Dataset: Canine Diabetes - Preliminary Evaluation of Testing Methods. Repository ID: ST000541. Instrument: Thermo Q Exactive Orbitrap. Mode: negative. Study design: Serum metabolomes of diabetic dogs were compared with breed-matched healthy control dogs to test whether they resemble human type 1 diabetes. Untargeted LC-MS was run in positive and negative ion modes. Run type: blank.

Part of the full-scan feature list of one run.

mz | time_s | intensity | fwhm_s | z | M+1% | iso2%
128.9597 | 681 | 4.1e4 | 363 | - | - | -
229.1443 | 681 | 3.2e4 | 3 | - | - | -
90.9332 | 681 | 4.9e4 | 26 | - | - | -
93.0074 | 682 | 9.3e4 | 9 | - | - | -
258.9156 | 682 | 8.8e4 | 370 | - | - | -
152.0354 | 683 | 4.8e4 | 6 | - | - | -
330.2366 | 683 | 4.9e4 | 3 | - | - | -
239.1288 | 684 | 3.0e4 | 2 | - | - | -
118.0410 | 684 | 6.1e4 | 33 | - | - | -
149.0468 | 684 | 5.5e4 | 9 | - | - | -
221.0818 | 685 | 5.3e4 | 3 | - | - | -
311.1863 | 685 | 3.2e4 | 4 | - | - | -
331.2495 | 685 | 2.7e4 | 3 | - | - | -
190.0509 | 686 | 5.6e4 | 2 | - | - | -
264.1239 | 686 | 3.3e4 | 2 | - | - | -
315.1812 | 686 | 1.1e5 | 2 | 1 | 17 | -
201.1496 | 688 | 2.7e4 | 3 | - | - | -
93.0074 | 688 | 9.4e4 | 4 | - | - | -
155.1078 | 688 | 5.3e4 | 3 | - | - | -
144.9432 | 690 | 3.5e4 | 300 | - | - | -
265.1420 | 690 | 3.4e4 | 2 | - | - | -
90.9814 | 690 | 3.0e4 | 3 | - | - | -
248.9797 | 691 | 4.1e4 | 6 | - | - | -
183.1024 | 691 | 2.9e4 | 3 | - | - | -
113.0188 | 691 | 2.6e4 | 18 | - | - | -
90.9332 | 693 | 6.0e4 | 13 | - | - | -
331.2490 | 693 | 8.1e4 | 3 | 1 | 19 | -
179.0711 | 693 | 2.6e4 | 3 | - | - | -
270.2073 | 694 | 4.8e4 | 2 | 1 | 16 | -
201.1496 | 694 | 7.5e4 | 3 | 1 | 14 | -
91.0296 | 694 | 5.9e4 | 36 | - | - | -
123.9021 | 694 | 3.8e4 | 121 | - | - | -
168.0025 | 697 | 2.7e4 | 113 | - | - | -
112.9535 | 697 | 2.9e4 | 109 | - | - | -
129.8705 | 698 | 2.4e4 | 51 | - | - | -
365.2098 | 698 | 1.4e5 | 4 | 1 | 19 | -
251.0924 | 698 | 6.9e4 | 3 | - | - | -
207.1026 | 698 | 6.3e4 | 2 | - | - | -
90.9800 | 699 | 3.5e4 | 39 | - | - | -
253.1445 | 699 | 7.8e4 | 2 | 1 | 17 | -
170.8709 | 699 | 7.4e4 | 297 | - | - | -
459.1914 | 699 | 4.9e4 | 4 | 1 | 20 | -
367.2064 | 699 | 4.5e4 | 3 | - | - | -
387.1923 | 699 | 4.5e4 | 4 | 1 | 25 | 40
126.8810 | 699 | 3.8e4 | 284 | - | - | -
465.2082 | 700 | 5.0e4 | 4 | 1 | 22 | -
237.1131 | 700 | 3.6e4 | 2 | - | - | -
267.0660 | 700 | 5.3e4 | 3 | 1 | 15 | -
127.8737 | 700 | 3.7e4 | 48 | - | - | -
223.1337 | 700 | 2.7e4 | 2 | - | - | -
90.9332 | 701 | 6.1e4 | 7 | - | - | -
93.0074 | 702 | 9.8e4 | 22 | - | - | -
331.2497 | 702 | 9.5e4 | 3 | 1 | 25 | -
90.9332 | 705 | 6.3e4 | 3 | - | - | -
138.8602 | 705 | 2.9e4 | 75 | - | - | -
193.0868 | 707 | 8.2e4 | 2 | 1 | 15 | -
90.9332 | 708 | 6.6e4 | 1 | - | - | -
325.2018 | 709 | 1.1e5 | 2 | 1 | 22 | -
253.1808 | 709 | 4.0e4 | 2 | 1 | 18 | -
313.1655 | 709 | 3.0e4 | 2 | - | - | -
207.9310 | 710 | 4.6e4 | 93 | - | - | -
236.1417 | 710 | 2.8e4 | 3 | - | - | -
287.2226 | 711 | 4.7e4 | 2 | 1 | 22 | -
241.1444 | 711 | 5.0e4 | 10 | 1 | 16 | -
201.9912 | 713 | 1.5e5 | 4 | 1 | 10 | 34
331.2490 | 713 | 1.2e5 | 2 | 1 | 20 | -
307.1550 | 714 | 8.8e4 | 3 | 1 | 20 | -
90.9332 | 714 | 7.7e4 | 9 | - | - | -
238.9316 | 715 | 4.6e4 | 318 | - | - | -
316.9476 | 716 | 6.1e4 | 299 | - | - | -
305.0818 | 716 | 3.0e4 | 3 | - | - | -
117.0194 | 716 | 6.3e4 | 3 | - | - | -
401.2939 | 716 | 3.7e4 | 3 | 1 | 26 | 33
411.3230 | 716 | 2.7e4 | 2 | 1 | 27 | -
175.0622 | 717 | 2.9e4 | 22 | - | - | -
235.9259 | 717 | 3.2e4 | 92 | - | - | -
273.2070 | 720 | 3.0e4 | 2 | - | - | -
257.1758 | 720 | 9.1e4 | 2 | 1 | 18 | -
498.2629 | 720 | 2.6e4 | 4 | 1 | 35 | -
183.1024 | 721 | 5.0e4 | 3 | - | - | -
201.1496 | 721 | 4.6e4 | 3 | - | - | -
377.1580 | 721 | 3.4e4 | 2 | - | - | -
90.9814 | 723 | 2.9e4 | 3 | - | - | -
524.2781 | 723 | 2.8e4 | 5 | 1 | 39 | -
166.0509 | 723 | 4.2e4 | 4 | - | - | -
261.1493 | 724 | 3.1e4 | 3 | - | - | -
279.1599 | 725 | 7.9e4 | 3 | 1 | 17 | -
112.9541 | 725 | 2.8e4 | 26 | - | - | -
236.1416 | 726 | 8.4e4 | 3 | 1 | 14 | -
211.1340 | 726 | 2.9e4 | 4 | - | - | -
177.0920 | 726 | 7.6e4 | 2 | 1 | 15 | -
90.9805 | 727 | 3.7e4 | 26 | - | - | -
221.1542 | 727 | 1.3e5 | 2 | 1 | 19 | -
236.1056 | 727 | 1.3e5 | 2 | 1 | 14 | -
329.1523 | 727 | 1.2e5 | 2 | 1 | 21 | 33
273.2071 | 727 | 7.5e4 | 2 | 1 | 18 | -
220.1458 | 727 | 6.7e4 | 2 | - | - | -
351.1344 | 727 | 5.6e4 | 2 | 1 | 24 | 33
429.1509 | 727 | 5.1e4 | 2 | 1 | 28 | -
423.1333 | 727 | 3.3e4 | 2 | - | - | -
395.2437 | 727 | 7.5e4 | 2 | 1 | 27 | -
431.2205 | 727 | 5.4e4 | 2 | 1 | 32 | 28
91.0262 | 727 | 3.7e4 | 9 | - | - | -
113.0174 | 728 | 2.8e4 | 33 | - | - | -
90.9806 | 729 | 3.4e4 | 3 | - | - | -
91.0296 | 729 | 5.5e4 | 22 | - | - | -
169.1233 | 730 | 6.3e4 | 2 | - | - | -
90.9332 | 730 | 8.2e4 | 15 | - | - | -
121.9441 | 730 | 6.7e4 | 164 | - | - | -
377.1579 | 730 | 8.2e4 | 3 | 1 | 21 | -
322.8865 | 730 | 3.3e4 | 143 | - | - | -
138.9706 | 730 | 2.5e4 | 96 | - | - | -
93.0074 | 731 | 9.3e4 | 20 | - | - | -
355.1760 | 731 | 3.8e4 | 3 | 1 | 22 | -
243.1963 | 732 | 7.8e4 | 3 | 1 | 16 | -
500.2783 | 732 | 4.5e4 | 4 | - | - | -
251.1652 | 732 | 2.7e4 | 3 | - | - | -
197.9631 | 733 | 1.4e5 | 149 | - | - | -
136.8946 | 733 | 1.1e5 | 80 | - | - | -
307.1549 | 733 | 4.5e4 | 3 | 1 | 28 | -
90.9332 | 735 | 9.4e4 | 8 | - | - | -
435.2960 | 736 | 5.8e4 | 2 | 1 | 26 | -
215.1651 | 737 | 3.1e4 | 4 | - | - | -
287.2227 | 737 | 6.7e4 | 3 | 1 | 19 | -
252.0878 | 737 | 2.8e4 | 2 | - | - | -
90.9801 | 737 | 3.5e4 | 20 | - | - | -
112.9538 | 737 | 2.8e4 | 19 | - | - | -
355.1761 | 738 | 3.7e4 | 2 | 1 | 25 | -
345.1474 | 739 | 3.7e4 | 2 | - | - | -
343.2124 | 739 | 5.5e4 | 3 | 1 | 20 | -
209.1547 | 740 | 4.0e4 | 2 | - | - | -
425.2677 | 740 | 9.1e4 | 3 | 1 | 27 | 33
500.2783 | 741 | 4.9e4 | 3 | 1 | 29 | -
307.1550 | 741 | 3.8e4 | 2 | - | - | -
90.9332 | 742 | 9.2e4 | 7 | - | - | -
301.2382 | 744 | 2.6e4 | 2 | - | - | -
92.9279 | 745 | 7.2e4 | 258 | - | - | -
82.9536 | 745 | 2.8e4 | 72 | - | - | -
287.2226 | 745 | 6.0e4 | 2 | 1 | 20 | -
277.1806 | 745 | 9.9e4 | 2 | 1 | 18 | -
526.2935 | 746 | 2.8e4 | 4 | 1 | 36 | -
205.8396 | 747 | 3.1e4 | 56 | - | - | -
207.8366 | 748 | 3.2e4 | 32 | - | - | -
90.9332 | 748 | 9.1e4 | 4 | - | - | -
588.3306 | 749 | 7.8e4 | 8 | 1 | 32 | -
271.1914 | 749 | 8.8e4 | 2 | 1 | 19 | -
368.9763 | 749 | 4.7e4 | 8 | - | - | -
314.9886 | 750 | 2.4e4 | 2 | - | - | -
315.2538 | 751 | 6.6e4 | 2 | 1 | 24 | -
377.1580 | 751 | 3.4e4 | 2 | - | - | -
524.2780 | 752 | 4.8e4 | 6 | 1 | 30 | -
384.9352 | 752 | 2.7e4 | 260 | - | - | -
564.3306 | 753 | 5.5e4 | 6 | 1 | 36 | -
113.0172 | 754 | 2.7e4 | 16 | - | - | -
500.2784 | 754 | 9.8e4 | 4 | 1 | 26 | -
93.0074 | 756 | 9.6e4 | 47 | - | - | -
307.1163 | 756 | 7.8e4 | 3 | 1 | 20 | -
195.1390 | 756 | 5.1e4 | 2 | - | - | -
324.1064 | 757 | 2.9e4 | 3 | - | - | -
271.0643 | 758 | 4.6e4 | 3 | - | - | -
290.0383 | 758 | 5.5e4 | 3 | 1 | 21 | 42
300.0670 | 759 | 7.2e4 | 3 | 1 | 22 | -
319.0694 | 759 | 3.4e4 | 3 | - | - | -
211.0360 | 759 | 2.5e4 | 3 | - | - | -
257.0486 | 760 | 7.6e4 | 3 | 1 | 17 | -
286.0513 | 760 | 6.5e4 | 2 | - | - | -
276.0224 | 760 | 4.3e4 | 2 | 1 | 21 | 38
215.1650 | 760 | 3.0e4 | 3 | - | - | -
90.9332 | 760 | 9.3e4 | 7 | - | - | -
379.1738 | 761 | 4.4e4 | 2 | 1 | 21 | -
333.1681 | 761 | 2.5e4 | 2 | - | - | -
383.2417 | 762 | 3.1e4 | 2 | - | - | -
346.9743 | 762 | 3.9e4 | 7 | - | - | -
413.9699 | 762 | 3.9e4 | 8 | - | - | -
197.1182 | 763 | 2.9e4 | 2 | - | - | -
239.1288 | 764 | 1.1e5 | 3 | 1 | 17 | -
112.9533 | 764 | 2.5e4 | 6 | - | - | -
500.2781 | 765 | 5.9e4 | 3 | 1 | 31 | -
524.2783 | 765 | 4.6e4 | 2 | 1 | 30 | -
90.9797 | 765 | 3.9e4 | 4 | - | - | -
116.8950 | 766 | 3.0e4 | 13 | - | - | -
171.9470 | 766 | 2.8e4 | 32 | - | - | -
378.1541 | 766 | 2.4e4 | 2 | - | - | -
393.1008 | 766 | 1.6e5 | 2 | 1 | 30 | -
329.1523 | 766 | 1.2e5 | 2 | 1 | 17 | 31
351.1342 | 766 | 8.4e4 | 2 | 1 | 18 | 29
429.1507 | 766 | 6.9e4 | 2 | 1 | 24 | -
441.1061 | 766 | 5.9e4 | 2 | 1 | 24 | 37
193.1594 | 766 | 3.8e4 | 2 | - | - | -
149.0468 | 766 | 3.4e4 | 3 | - | - | -
438.0988 | 766 | 3.1e4 | 2 | - | - | -
422.1041 | 766 | 4.4e4 | 2 | 1 | 35 | -
412.0750 | 766 | 4.2e4 | 2 | - | - | -
423.1335 | 766 | 3.8e4 | 2 | 1 | 18 | -
439.1062 | 766 | 3.2e4 | 2 | - | - | -
116.9616 | 766 | 2.8e4 | 12 | - | - | -
383.2415 | 767 | 6.5e4 | 2 | 1 | 24 | -
90.9801 | 767 | 3.4e4 | 8 | - | - | -
351.2305 | 767 | 3.2e4 | 2 | - | - | -
526.2938 | 767 | 3.7e4 | 6 | - | - | -
396.0005 | 768 | 5.1e4 | 3 | 1 | 40 | 23
413.0032 | 768 | 3.7e4 | 2 | 1 | 33 | -
359.0840 | 768 | 3.4e4 | 3 | - | - | -
349.0548 | 768 | 3.2e4 | 3 | - | - | -
145.9316 | 768 | 3.9e4 | 51 | - | - | -
91.0216 | 768 | 3.8e4 | 1 | - | - | -
305.1758 | 768 | 2.6e4 | 2 | - | - | -
183.1389 | 768 | 3.2e4 | 3 | - | - | -
144.9425 | 770 | 2.9e4 | 1 | - | - | -
90.9332 | 770 | 9.5e4 | 11 | - | - | -
116.8946 | 770 | 3.5e4 | 8 | - | - | -
112.9537 | 770 | 2.5e4 | 8 | - | - | -
116.9640 | 770 | 2.4e4 | 3 | - | - | -
100.9265 | 771 | 4.5e4 | 16 | - | - | -
335.0512 | 771 | 3.9e4 | 2 | - | - | -
238.0720 | 771 | 3.5e4 | 2 | - | - | -
166.8945 | 772 | 2.4e4 | 24 | - | - | -
121.9047 | 772 | 1.2e5 | 84 | - | - | -
171.9317 | 772 | 3.2e4 | 52 | - | - | -
112.9986 | 773 | 1.5e5 | 6 | - | - | -
249.1495 | 773 | 7.2e4 | 2 | 1 | 16 | -
214.0510 | 773 | 5.6e4 | 2 | - | - | -
92.0250 | 774 | 1.3e5 | 1 | - | - | -
90.9332 | 775 | 1.0e5 | 6 | - | - | -
113.0171 | 775 | 2.4e4 | 14 | - | - | -
229.1807 | 775 | 4.1e4 | 3 | - | - | -
112.9986 | 775 | 1.6e5 | 3 | - | - | -
174.9260 | 775 | 6.4e4 | 95 | - | - | -
249.1130 | 776 | 1.5e5 | 2 | 1 | 15 | -
117.9131 | 776 | 2.4e4 | 30 | - | - | -
263.1651 | 776 | 1.3e5 | 2 | 1 | 18 | -
223.9088 | 776 | 2.9e4 | 50 | - | - | -
351.2306 | 777 | 1.4e5 | 2 | 1 | 21 | 31
285.2070 | 777 | 8.4e4 | 2 | 1 | 16 | -
451.2288 | 777 | 4.3e4 | 2 | 1 | 28 | -
373.2128 | 777 | 4.1e4 | 2 | - | - | -
85.9460 | 777 | 2.4e4 | 33 | - | - | -
213.8798 | 777 | 5.1e4 | 69 | - | - | -
415.1791 | 777 | 3.8e4 | 2 | 1 | 45 | 42
177.9031 | 778 | 3.6e4 | 64 | - | - | -
526.2943 | 778 | 2.7e4 | 2 | - | - | -
130.9360 | 779 | 4.4e4 | 69 | - | - | -
93.0074 | 780 | 8.7e4 | 2 | - | - | -
341.1604 | 780 | 2.7e4 | 1 | - | - | -
90.9332 | 780 | 1.1e5 | 3 | - | - | -
101.9409 | 780 | 5.0e4 | 147 | - | - | -
116.7953 | 780 | 2.4e4 | 3 | - | - | -
164.8972 | 781 | 6.4e4 | 78 | - | - | -
243.1962 | 781 | 3.4e4 | 3 | - | - | -
117.0605 | 781 | 3.1e4 | 3 | - | - | -
91.0939 | 781 | 2.6e4 | 2 | - | - | -
112.9538 | 781 | 2.6e4 | 16 | - | - | -
116.9615 | 782 | 4.4e4 | 11 | - | - | -
112.9986 | 782 | 1.4e5 | 3 | - | - | -
147.9469 | 782 | 2.7e4 | 52 | - | - | -
120.9077 | 783 | 4.6e4 | 69 | - | - | -
127.9420 | 783 | 2.5e4 | 27 | - | - | -
117.9132 | 783 | 2.5e4 | 5 | - | - | -
90.9332 | 783 | 1.0e5 | 2 | - | - | -
149.0468 | 783 | 3.5e4 | 4 | - | - | -
159.0671 | 783 | 2.6e4 | 1 | - | - | -
229.1807 | 784 | 2.5e4 | 3 | - | - | -
313.2384 | 786 | 8.1e4 | 2 | 1 | 26 | -
90.9332 | 786 | 1.1e5 | 4 | - | - | -
150.8895 | 787 | 3.2e4 | 40 | - | - | -
339.1809 | 788 | 3.1e4 | 3 | - | - | -
161.9028 | 788 | 3.3e4 | 48 | - | - | -
361.1632 | 788 | 7.9e4 | 2 | - | - | -
112.9986 | 789 | 1.5e5 | 8 | - | - | -
266.1510 | 789 | 6.6e4 | 7 | - | - | -
91.0296 | 790 | 6.2e4 | 47 | - | - | -
257.9190 | 790 | 3.5e4 | 126 | - | - | -
347.1993 | 790 | 2.7e4 | 2 | - | - | -
117.0605 | 790 | 3.8e4 | 2 | - | - | -
371.2436 | 790 | 3.3e4 | 2 | - | - | -
205.9662 | 790 | 3.1e4 | 5 | - | - | -
116.7953 | 790 | 2.8e4 | 5 | - | - | -
117.9200 | 791 | 4.4e4 | 30 | - | - | -
297.1528 | 791 | 1.1e5 | 23 | 1 | 22 | -
266.1032 | 791 | 9.0e4 | 2 | 1 | 18 | -
90.9332 | 792 | 1.0e5 | 11 | - | - | -
223.1339 | 792 | 3.1e4 | 2 | - | - | -
118.9236 | 792 | 1.0e5 | 49 | - | - | -
271.2278 | 792 | 2.8e4 | 9 | - | - | -
406.1087 | 794 | 3.3e4 | 2 | 1 | 41 | -
425.1114 | 794 | 3.0e4 | 2 | - | - | -
377.1058 | 794 | 4.8e4 | 2 | 1 | 29 | -
345.1682 | 794 | 3.4e4 | 2 | - | - | -
113.0355 | 794 | 2.9e4 | 6 | - | - | -
163.0625 | 795 | 5.5e4 | 1 | - | - | -
149.0468 | 795 | 3.3e4 | 1 | - | - | -
159.0672 | 795 | 2.6e4 | 1 | - | - | -
138.0672 | 795 | 2.5e4 | 2 | - | - | -
116.8953 | 795 | 6.0e4 | 6 | - | - | -
313.2383 | 796 | 1.1e5 | 3 | 1 | 27 | -
117.9200 | 796 | 5.0e4 | 2 | - | - | -
347.1991 | 796 | 3.9e4 | 3 | 1 | 16 | 34
239.0677 | 796 | 6.1e4 | 2 | - | - | -
240.9108 | 796 | 3.2e4 | 186 | - | - | -
271.2278 | 797 | 7.1e4 | 3 | 1 | 20 | -
113.0169 | 797 | 2.7e4 | 22 | - | - | -
112.9987 | 798 | 1.3e5 | 2 | - | - | -
138.0672 | 798 | 2.7e4 | 4 | - | - | -
148.0516 | 798 | 4.1e4 | 6 | - | - | -
308.0751 | 799 | 2.5e4 | 2 | - | - | -
362.8752 | 799 | 8.9e4 | 134 | - | - | -
112.9535 | 800 | 2.5e4 | 22 | - | - | -
290.0380 | 800 | 4.4e4 | 3 | - | - | -
271.0641 | 800 | 9.1e4 | 2 | 1 | 20 | -
122.0361 | 800 | 7.6e4 | 8 | - | - | -
300.0669 | 800 | 6.8e4 | 2 | 1 | 27 | -
88.9876 | 800 | 4.8e4 | 1 | - | - | -
108.0202 | 800 | 3.3e4 | 3 | - | - | -
330.8991 | 800 | 2.9e4 | 16 | - | - | -
80.0249 | 800 | 2.8e4 | 1 | - | - | -
107.0441 | 801 | 8.0e4 | 9 | - | - | -
131.0363 | 801 | 7.4e4 | 3 | - | - | -
105.0455 | 801 | 3.3e4 | 17 | - | - | -
125.0357 | 801 | 3.1e4 | 9 | - | - | -
113.0355 | 801 | 2.8e4 | 2 | - | - | -
90.9802 | 801 | 3.5e4 | 5 | - | - | -
117.9198 | 801 | 4.7e4 | 2 | - | - | -
117.0607 | 802 | 4.0e4 | 3 | - | - | -
271.2279 | 803 | 3.6e4 | 2 | 1 | 19 | -
270.1345 | 803 | 2.6e4 | 22 | - | - | -
112.9987 | 803 | 1.4e5 | 3 | - | - | -
116.7953 | 803 | 3.5e4 | 1 | - | - | -
321.1739 | 803 | 2.5e4 | 5 | - | - | -
396.8910 | 803 | 2.9e4 | 34 | - | - | -
250.8873 | 803 | 2.8e4 | 48 | - | - | -
363.8761 | 804 | 2.8e4 | 62 | - | - | -
90.9332 | 804 | 1.2e5 | 20 | - | - | -
93.0074 | 805 | 9.9e4 | 169 | - | - | -
96.9693 | 805 | 1.4e5 | 4 | - | - | -
246.8861 | 805 | 6.7e4 | 80 | - | - | -
299.2227 | 805 | 4.0e4 | 2 | - | - | -
149.0467 | 807 | 3.3e4 | 4 | - | - | -
140.0466 | 807 | 2.9e4 | 1 | - | - | -
159.0672 | 807 | 2.8e4 | 4 | - | - | -
175.0623 | 807 | 2.8e4 | 1 | - | - | -
142.0410 | 807 | 2.6e4 | 5 | - | - | -
163.0625 | 807 | 5.4e4 | 9 | - | - | -
416.3379 | 808 | 2.5e4 | 2 | - | - | -
116.7980 | 808 | 2.9e4 | 1 | - | - | -
205.9661 | 809 | 5.3e4 | 2 | - | - | -
203.9386 | 809 | 2.7e4 | 4 | - | - | -
113.0355 | 809 | 2.7e4 | 3 | - | - | -
147.0674 | 809 | 2.4e4 | 4 | - | - | -
271.2278 | 810 | 4.1e4 | 3 | - | - | -
309.1738 | 810 | 1.1e5 | 8 | 1 | 20 | -
118.9234 | 810 | 6.8e4 | 4 | - | - | -
117.9199 | 811 | 5.3e4 | 2 | - | - | -
90.9811 | 811 | 3.6e4 | 6 | - | - | -
96.9693 | 811 | 1.5e5 | 9 | - | - | -
116.9621 | 811 | 8.7e4 | 16 | - | - | -
152.9254 | 811 | 3.0e4 | 24 | - | - | -
116.8947 | 811 | 7.8e4 | 13 | - | - | -
117.0600 | 812 | 5.2e4 | 2 | - | - | -
116.7951 | 812 | 4.3e4 | 3 | - | - | -
269.1310 | 812 | 1.4e5 | 51 | - | - | -
345.1317 | 812 | 9.3e4 | 2 | 1 | 20 | -
123.0564 | 813 | 3.3e4 | 7 | - | - | -
186.0787 | 813 | 2.5e4 | 1 | - | - | -
187.0976 | 813 | 2.5e4 | 6 | - | - | -
896.5628 | 813 | 2.6e4 | 1 | 1 | 56 | -
178.8422 | 813 | 3.0e4 | 15 | - | - | -
221.1546 | 813 | 2.8e4 | 2 | - | - | -
540.3307 | 813 | 2.4e4 | 2 | - | - | -
203.9385 | 815 | 2.4e4 | 2 | - | - | -
116.9621 | 816 | 9.4e4 | 5 | - | - | -
190.9471 | 817 | 2.6e4 | 34 | - | - | -
90.9801 | 817 | 3.3e4 | 6 | - | - | -
232.9322 | 817 | 5.5e4 | 122 | - | - | -
229.0090 | 817 | 3.8e4 | 2 | - | - | -
116.8945 | 817 | 8.9e4 | 6 | - | - | -
117.0598 | 818 | 5.4e4 | 2 | - | - | -
116.7982 | 818 | 4.1e4 | 3 | - | - | -
271.2280 | 818 | 3.2e4 | 2 | - | - | -
117.0624 | 818 | 3.9e4 | 2 | - | - | -
116.9613 | 819 | 9.4e4 | 4 | - | - | -
353.2001 | 819 | 5.7e4 | 8 | 1 | 35 | -
749.5721 | 819 | 2.8e4 | 1 | - | - | -
142.0409 | 819 | 2.5e4 | 3 | - | - | -
119.0361 | 820 | 3.1e4 | 3 | - | - | -
96.9693 | 820 | 1.4e5 | 4 | - | - | -
259.0358 | 820 | 4.7e4 | 3 | - | - | -
208.0978 | 820 | 3.5e4 | 2 | - | - | -
90.9809 | 821 | 3.6e4 | 4 | - | - | -
313.2383 | 821 | 6.5e4 | 3 | 1 | 25 | -
256.0978 | 821 | 6.6e4 | 2 | - | - | -
108.9356 | 821 | 2.7e4 | 3 | - | - | -
221.9029 | 822 | 3.2e4 | 33 | - | - | -
187.0975 | 822 | 2.5e4 | 1 | - | - | -
116.7955 | 822 | 4.9e4 | 8 | - | - | -
161.9135 | 822 | 2.6e4 | 2 | - | - | -
121.0520 | 823 | 5.4e4 | 3 | - | - | -
95.0249 | 823 | 3.6e4 | 1 | - | - | -
138.0672 | 823 | 2.9e4 | 1 | - | - | -
108.0202 | 823 | 2.8e4 | 3 | - | - | -
113.0354 | 823 | 2.5e4 | 2 | - | - | -
